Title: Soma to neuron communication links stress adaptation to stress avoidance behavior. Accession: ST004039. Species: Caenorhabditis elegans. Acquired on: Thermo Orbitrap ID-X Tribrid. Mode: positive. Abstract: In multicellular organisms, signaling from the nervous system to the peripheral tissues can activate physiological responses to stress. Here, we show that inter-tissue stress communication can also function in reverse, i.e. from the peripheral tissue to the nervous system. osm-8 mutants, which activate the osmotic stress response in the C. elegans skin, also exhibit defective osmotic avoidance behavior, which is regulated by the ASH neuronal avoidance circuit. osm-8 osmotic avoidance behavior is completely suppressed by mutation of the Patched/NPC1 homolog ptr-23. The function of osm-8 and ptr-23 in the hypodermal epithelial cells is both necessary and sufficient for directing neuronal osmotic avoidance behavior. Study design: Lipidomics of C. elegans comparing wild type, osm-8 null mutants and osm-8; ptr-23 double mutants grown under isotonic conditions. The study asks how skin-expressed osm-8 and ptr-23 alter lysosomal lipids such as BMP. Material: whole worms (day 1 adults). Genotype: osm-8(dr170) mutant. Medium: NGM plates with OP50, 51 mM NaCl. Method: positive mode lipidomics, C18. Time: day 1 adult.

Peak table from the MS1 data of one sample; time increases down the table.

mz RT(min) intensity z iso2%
743.5563 10.25 2.5e5 - -
828.6222 10.25 2.5e5 1 -
880.5906 10.28 4.0e5 1 -
752.5221 10.30 6.5e5 1 -
683.4643 10.30 2.0e5 1 -
916.5902 10.30 1.6e5 - -
421.2544 10.30 1.1e5 - -
446.2747 10.33 2.5e5 - -
702.5065 10.35 8.3e5 1 -
664.4911 10.35 3.3e5 1 -
422.2747 10.35 2.3e5 - -
724.4884 10.35 9.4e4 - -
546.3634 10.35 8.9e4 - -
430.2797 10.38 1.8e5 - -
1006.7665 10.41 2.7e5 1 -
733.5851 10.41 2.3e5 1 -
726.5069 10.41 1.8e5 1 -
503.8870 10.41 1.4e5 2 -
287.1490 10.41 9.3e4 - -
740.5224 10.43 5.1e5 1 -
866.6379 10.43 3.9e5 1 -
851.6349 10.46 6.7e5 1 -
360.2380 10.46 3.5e5 1 -
706.5382 10.46 2.3e5 1 -
808.5448 10.46 1.1e5 - -
406.2797 10.48 2.1e5 - -
779.5546 10.48 1.4e5 - -
698.4726 10.48 1.0e5 - -
746.6506 10.51 9.4e4 - -
805.5711 10.53 2.3e5 - -
463.4121 10.53 1.7e5 - -
499.2513 10.53 9.9e4 - -
810.5266 10.53 9.7e4 - -
441.4301 10.56 7.9e5 1 -
790.5378 10.56 3.0e5 1 -
768.5542 10.56 1.2e5 - -
770.6156 10.58 2.9e5 1 -
770.5322 10.58 2.7e5 - -
793.0532 10.58 9.9e4 - -
754.5352 10.61 7.0e5 1 -
790.6066 10.61 5.6e5 1 16
904.5899 10.61 2.8e5 1 -
816.5515 10.61 2.1e5 - -
1464.1010 10.61 8.8e4 1 -
1476.2861 10.63 4.0e5 1 -
1470.1926 10.63 2.9e5 1 -
796.6995 10.63 2.6e5 1 -
852.6215 10.63 2.4e5 - -
878.6373 10.63 1.7e5 1 -
857.6748 10.63 1.6e5 1 -
808.5246 10.63 1.4e5 1 -
738.6901 10.66 2.1e5 - -
383.3307 10.66 1.5e5 - -
388.8005 10.66 1.5e5 - -
600.4681 10.66 1.2e5 - -
759.6209 10.66 9.2e4 - -
739.5976 10.73 4.2e5 1 -
724.4885 10.73 9.5e4 - -
763.5587 10.76 1.4e5 - -
766.5588 10.76 1.2e5 - -
804.5748 10.76 1.1e5 - -
789.5747 10.79 2.5e5 - -
762.5043 10.79 1.4e5 - -
906.4829 10.79 1.2e5 - -
391.2521 10.79 1.0e5 - -
552.3379 10.79 9.1e4 - -
792.5747 10.84 5.2e5 1 -
816.6224 10.84 4.6e5 1 -
856.5824 10.86 2.1e5 1 -
720.5540 10.86 1.7e5 1 -
410.2747 10.86 1.2e5 - -
433.2543 10.86 1.0e5 - -
774.5040 10.89 5.4e5 1 -
792.5908 10.89 1.3e5 - -
512.3063 10.89 1.1e5 - -
490.3009 10.91 1.6e5 - -
426.2698 10.91 1.1e5 - -
538.3222 10.91 1.1e5 - -
496.2752 10.91 1.0e5 - -
441.2095 10.91 9.5e4 - -
432.2226 10.91 9.0e4 - -
728.5225 10.94 4.3e5 1 -
357.1520 10.94 2.0e5 - -
339.1414 10.94 1.8e5 - -
804.5518 10.94 1.7e5 - -
413.1782 10.94 1.5e5 - -
415.1940 10.94 1.4e5 - -
459.2201 10.94 1.4e5 - -
431.1888 10.94 1.4e5 - -
419.1887 10.94 1.4e5 - -
443.2252 10.94 1.4e5 - -
510.2908 10.94 1.3e5 - -
457.2411 10.94 1.2e5 - -
386.2900 10.94 1.2e5 - -
403.1939 10.94 1.2e5 - -
460.2539 10.94 1.2e5 - -
382.2435 10.94 1.1e5 - -
327.1413 10.94 1.1e5 - -
489.2308 10.94 1.1e5 - -
273.1332 10.94 1.0e5 - -
381.1883 10.94 1.0e5 - -
566.3170 10.94 1.0e5 - -
310.2352 10.94 1.0e5 - -
411.1991 10.94 9.9e4 - -
1006.7666 10.96 3.0e5 1 -
438.2696 10.96 2.2e5 - -
341.1570 10.96 2.1e5 - -
394.2434 10.96 2.0e5 - -
368.2278 10.96 2.0e5 - -
385.1832 10.96 1.8e5 - -
466.2645 10.96 1.8e5 - -
454.2646 10.96 1.7e5 - -
482.2959 10.96 1.5e5 - -
345.1519 10.96 1.3e5 - -
283.1150 10.96 1.3e5 - -
455.2251 10.96 1.3e5 - -
353.1570 10.96 1.2e5 - -
383.2047 10.96 9.8e4 - -
309.1308 10.96 9.8e4 - -
406.2070 10.96 9.6e4 - -
516.3165 10.96 8.9e4 - -
488.3580 10.96 8.8e4 - -
283.1903 10.96 8.8e4 - -
383.2424 10.96 8.8e4 - -
654.5095 10.99 2.7e5 1 -
808.5458 10.99 1.8e5 - -
480.3166 10.99 1.1e5 - -
703.5540 10.99 9.1e4 - -
631.4963 11.01 8.7e5 1 -
673.5431 11.01 7.1e5 1 -
866.6379 11.01 5.2e5 1 -
756.5541 11.01 2.8e5 1 -
687.5588 11.01 2.7e5 1 -
659.5276 11.01 9.1e4 - -
644.4918 11.04 4.4e5 1 -
825.5753 11.04 2.3e5 - -
820.6241 11.06 3.6e5 - -
820.6356 11.06 3.4e5 1 -
924.5689 11.06 1.4e5 - -
718.5371 11.06 1.2e5 - -
921.7048 11.06 1.0e5 - -
832.0765 11.09 2.6e5 - -
858.5394 11.09 2.1e5 - -
821.5368 11.09 2.0e5 - -
843.0687 11.09 1.8e5 - -
907.6897 11.09 1.7e5 1 -
654.6029 11.14 9.1e4 - -
664.4911 11.17 1.7e5 - -
443.2252 11.19 9.9e4 - -
365.2365 11.19 8.8e4 - -
793.5709 11.22 2.3e5 - -
837.6196 11.22 1.7e5 1 -
652.4488 11.22 1.4e5 - -
607.3914 11.22 1.3e5 - -
744.5538 11.22 1.2e5 1 -
482.4931 11.22 1.0e5 - -
417.2594 11.22 9.1e4 - -
694.4957 11.22 8.8e4 - -
818.5667 11.24 6.5e5 1 -
819.5863 11.24 3.3e5 - -
847.6164 11.24 1.4e5 - -
486.3059 11.24 1.0e5 - -
748.5278 11.24 8.7e4 - -
780.5510 11.27 7.4e5 1 -
750.5039 11.27 1.0e5 - -
742.5352 11.27 9.1e4 - -
717.5904 11.29 5.7e5 1 -
778.5378 11.29 4.3e5 1 -
816.6222 11.29 3.7e5 1 -
854.6378 11.29 3.6e5 1 -
774.5037 11.29 2.5e5 1 -
712.4881 11.29 1.3e5 1 -
1486.0841 11.29 9.2e4 1 -
784.5468 11.32 3.2e5 - -
1474.0840 11.34 3.5e5 1 45
784.6321 11.34 3.1e5 - -
822.5405 11.34 1.7e5 1 -
784.5235 11.34 1.6e5 1 -
804.6224 11.37 4.8e5 1 -
795.5747 11.37 1.5e5 2 -
888.5683 11.37 1.3e5 1 -
871.6892 11.37 1.2e5 1 -
807.0695 11.37 1.1e5 - -
768.5511 11.39 7.9e5 1 -
680.5244 11.42 2.8e5 1 -
267.1201 11.47 9.7e4 - -
466.4617 11.47 9.6e4 - -
377.2284 11.47 8.7e4 - -
777.5749 11.49 1.4e5 - -
695.4841 11.49 9.3e4 2 -
738.5048 11.52 2.0e5 - -
823.6038 11.55 3.6e5 1 -
729.5256 11.57 5.7e5 - -
770.0608 11.57 1.9e5 - -
845.6736 11.57 1.8e5 1 -
1486.0846 11.57 1.5e5 1 -
862.5546 11.57 1.1e5 - -
796.5265 11.57 1.1e5 1 -
758.6040 11.60 3.1e5 - -
859.6896 11.60 9.5e4 - -
936.6190 11.62 1.1e5 - -
433.2543 11.65 1.0e5 - -
776.5777 11.65 9.0e4 - -
751.6193 11.67 5.3e5 1 -
792.5735 11.67 1.7e5 1 -
426.2696 11.67 9.8e4 - -
352.2329 11.70 3.1e5 - -
294.1910 11.70 1.8e5 - -
788.5194 11.70 1.7e5 - -
822.5647 11.70 1.2e5 - -
690.5068 11.72 4.6e5 1 -
794.5327 11.72 1.8e5 1 -
720.5539 11.72 1.4e5 1 -
644.6188 11.72 1.3e5 - -
818.5664 11.75 4.5e5 1 -
854.6377 11.75 3.7e5 - -
658.5978 11.75 3.6e5 1 -
547.3991 11.75 3.2e5 - -
469.4977 11.75 3.1e5 1 -
433.4766 11.75 1.6e5 - -
616.5873 11.75 1.5e5 - -
771.5724 11.75 1.1e5 - -
599.5612 11.77 1.8e5 - -
635.5218 11.77 8.7e4 - -
613.5399 11.80 8.3e5 1 -
894.6066 11.80 1.3e5 - -
732.5537 11.80 1.2e5 1 -
870.5531 11.80 1.2e5 - -
1140.4045 11.80 9.9e4 - -
424.3631 11.80 9.7e4 - -
869.5532 11.80 8.9e4 - -
753.5549 11.82 4.7e5 1 -
753.5415 11.82 3.3e5 - -
1151.8969 11.82 2.7e5 1 -
630.5673 11.82 2.5e5 1 -
1366.1470 11.82 1.8e5 1 -
773.0887 11.82 9.2e4 - -
339.1798 11.82 9.0e4 - -
764.6036 11.85 8.5e5 2 -
754.5716 11.85 5.7e5 - -
840.7178 11.85 4.4e5 1 -
854.7330 11.85 2.3e5 1 -
791.5689 11.85 2.3e5 - -
1499.1751 11.85 1.8e5 - -
1152.4000 11.85 1.5e5 2 -
782.0725 11.85 1.5e5 - -
870.7295 11.85 1.5e5 - -
293.1745 11.85 1.0e5 - -
1140.9058 11.88 4.1e5 2 -
751.6010 11.88 3.7e5 - -
776.0955 11.88 2.4e5 - -
857.5969 11.88 2.2e5 1 -
385.3462 11.88 1.8e5 - -
830.5675 11.88 1.5e5 1 -
753.5159 11.88 1.4e5 - -
279.2318 11.88 9.1e4 - -
396.2835 11.88 8.8e4 - -
754.5382 11.90 8.6e5 1 -
810.6598 11.90 3.2e5 - -
866.6374 11.90 1.1e5 - -
680.5248 11.93 2.5e5 1 -
843.6401 11.93 9.4e4 - -
1469.1280 11.95 1.8e5 1 55
728.5223 11.98 6.9e5 1 -
582.4726 11.98 4.0e5 1 -
807.5878 11.98 1.3e5 - -
630.5087 11.98 9.1e4 1 -
678.5064 12.00 7.0e5 1 -
738.5042 12.00 2.0e5 1 -
868.6532 12.03 5.9e5 1 18
830.6376 12.03 3.6e5 1 18
779.6268 12.03 1.3e5 - -
844.5819 12.08 6.3e5 1 19
880.6533 12.08 4.6e5 1 -
764.5197 12.08 3.8e5 1 -
1484.0690 12.08 1.5e5 - -
819.5860 12.10 1.3e5 - -
408.2590 12.13 4.8e5 1 -
450.3059 12.13 1.7e5 - -
524.5036 12.13 1.5e5 - -
780.5905 12.13 1.3e5 - -
391.2520 12.13 1.2e5 - -
562.3582 12.13 1.0e5 - -
437.3454 12.16 2.7e5 - -
766.5385 12.16 2.6e5 1 -
304.2117 12.16 1.5e5 - -
336.2380 12.16 1.4e5 - -
645.4761 12.16 1.2e5 - -
726.5041 12.16 1.1e5 - -
374.2900 12.16 9.8e4 - -
405.2676 12.16 9.1e4 - -
399.1990 12.16 9.0e4 - -
479.3925 12.16 8.9e4 - -
334.2223 12.18 3.9e5 - -
352.2329 12.18 3.3e5 - -
462.3060 12.18 2.7e5 - -
522.3271 12.18 1.6e5 - -
341.1569 12.18 1.4e5 - -
443.3091 12.18 1.2e5 - -
397.1832 12.18 1.2e5 - -
271.1149 12.18 8.8e4 - -
346.2223 12.21 5.5e5 - -
797.5888 12.21 2.6e5 - -
294.1910 12.21 1.8e5 - -
567.9105 12.21 1.7e5 2 -
368.2278 12.21 1.4e5 - -
490.3373 12.21 1.3e5 - -
1134.8140 12.21 1.1e5 1 -
415.1938 12.21 8.9e4 - -
464.2852 12.23 3.1e5 - -
422.2747 12.23 2.4e5 - -
362.2536 12.23 1.6e5 - -
327.1413 12.23 1.1e5 - -
421.2544 12.23 8.7e4 - -
466.4616 12.26 4.1e5 1 -
768.5512 12.26 3.0e5 1 -
350.2536 12.26 1.0e5 - -
283.1149 12.26 9.9e4 - -
441.2093 12.26 9.6e4 - -
477.2802 12.26 9.4e4 - -
414.2847 12.26 9.3e4 - -
267.1199 12.26 9.1e4 - -
414.3213 12.26 9.0e4 - -
738.5040 12.28 3.0e5 1 -
834.6005 12.31 3.0e5 1 -
804.6230 12.31 1.5e5 - -
1433.0402 12.31 9.7e4 - -
1476.0992 12.31 8.7e4 1 -
1488.0993 12.33 7.3e5 1 36
811.6669 12.33 8.9e4 - -
668.6184 12.36 6.8e5 1 15
772.6212 12.36 5.2e5 - -
772.6442 12.36 2.7e5 - -
795.0672 12.36 2.2e5 - -
1169.3644 12.36 2.1e5 2 -
810.5416 12.36 1.9e5 1 -
803.5903 12.36 1.7e5 1 -
876.5692 12.36 1.6e5 1 -
873.7063 12.36 1.6e5 - -
783.5758 12.38 5.0e5 2 -
859.6887 12.38 2.6e5 1 -
1180.3549 12.38 1.6e5 2 -
269.1386 12.38 1.4e5 - -
785.0803 12.38 1.1e5 - -
630.5664 12.41 7.0e5 1 -
483.4769 12.41 4.0e5 1 -
889.7004 12.41 1.8e5 1 -
355.2842 12.41 9.7e4 - -
658.5983 12.43 3.1e5 1 -
806.5887 12.43 3.0e5 1 -
635.5217 12.43 1.6e5 - -
671.5928 12.43 1.1e5 - -
357.1906 12.43 9.3e4 - -
736.5278 12.46 3.0e5 1 -
836.6157 12.49 5.2e5 1 19
656.5247 12.51 3.6e5 1 -
792.5532 12.51 3.0e5 1 -
396.4197 12.51 2.6e5 - -
684.5559 12.51 1.1e5 - -
430.2797 12.54 1.8e5 - -
417.2594 12.54 9.3e4 - -
661.4803 12.54 8.9e4 - -
1041.5898 12.56 2.2e5 1 39
882.6060 12.56 1.2e5 1 -
421.2543 12.56 1.1e5 - -
788.5195 12.59 5.7e5 1 -
734.5693 12.59 4.7e5 1 -
1000.5634 12.59 2.8e5 1 39
1477.0975 12.59 1.7e5 1 -
733.5478 12.59 1.2e5 - -
433.2542 12.59 1.1e5 - -
710.5593 12.59 1.0e5 - -
806.6057 12.61 6.5e5 1 14
1028.5946 12.61 3.3e5 1 45
759.6342 12.61 2.2e5 1 -
497.5290 12.61 1.5e5 - -
731.6056 12.61 1.1e5 - -
804.6917 12.61 1.0e5 - -
532.3477 12.61 8.8e4 - -
380.2277 12.64 3.7e5 - -
360.2380 12.64 3.2e5 - -
402.2485 12.64 2.5e5 1 -
781.6160 12.64 1.8e5 - -
323.1463 12.64 1.2e5 - -
461.5080 12.64 9.8e4 - -
400.3420 12.64 9.5e4 - -
364.2328 12.66 5.8e5 - -
762.5911 12.66 2.4e5 - -
618.5090 12.66 1.9e5 1 -
450.2695 12.66 1.8e5 - -
376.2692 12.66 1.7e5 - -
476.3215 12.66 1.5e5 - -
512.3063 12.66 8.9e4 - -
742.5379 12.69 8.6e5 1 12
404.2277 12.69 2.0e5 - -
880.6534 12.69 1.8e5 1 -
295.1150 12.69 1.4e5 - -
844.5819 12.71 5.9e5 1 -
492.3161 12.71 1.3e5 - -
369.1884 12.71 1.1e5 - -
